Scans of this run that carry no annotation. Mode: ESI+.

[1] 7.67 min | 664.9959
104.9924:100
172.9795:8
186.9949:93
254.9823:19
268.9977:76
351.0003:9
418.9879:18
433.0037:27
500.9908:8
515.0073:5

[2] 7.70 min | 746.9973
104.9924:98
172.9795:7
186.9949:100
254.9823:16
268.9977:91
351.0009:6
418.9876:14
433.0034:27
500.9911:12
515.0071:13

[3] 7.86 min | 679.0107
104.9924:100
186.9949:92
268.9976:85
351.0005:10
433.0034:38
515.0066:11

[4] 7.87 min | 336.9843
53.0724:3
75.9680:3
90.9766:7
104.9924:100
172.9788:8
186.9947:50
254.9833:30
265.8737:4
268.9974:13

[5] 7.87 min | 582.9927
90.9769:5
104.9924:100
172.9796:8
186.9949:84
254.9821:27
268.9977:77
351.0005:5
418.9875:10
433.0038:9

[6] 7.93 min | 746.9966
104.9925:100
172.9797:7
186.9950:99
254.9821:17
268.9978:92
350.9997:5
418.9876:14
433.0034:30
500.9912:12
515.0065:15

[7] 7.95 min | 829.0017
104.9925:84
172.9796:5
186.9949:93
254.9820:15
268.9978:100
351.0011:6
418.9877:10
433.0037:27
500.9906:18
515.0065:28

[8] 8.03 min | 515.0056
104.9925:100
186.9950:80
268.9978:96
351.0014:4
433.0041:5

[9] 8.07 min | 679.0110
104.9925:88
186.9950:90
268.9977:100
351.0006:15
433.0037:61
515.0068:17

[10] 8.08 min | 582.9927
90.9771:5
104.9925:100
128.9533:4
172.9792:9
186.9951:75
254.9821:23
268.9979:71
350.9987:6
418.9870:10
433.0026:10

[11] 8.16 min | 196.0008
77.9693:13
104.0085:4
116.9923:24
132.0030:100
196.0012:28

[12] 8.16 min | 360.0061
116.9923:4
132.0031:39
196.0011:100
278.0039:17

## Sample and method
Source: Homo sapiens
Acquired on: Q-Exactive HF
This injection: treatment: before mindfulness training (control); time: before training
Data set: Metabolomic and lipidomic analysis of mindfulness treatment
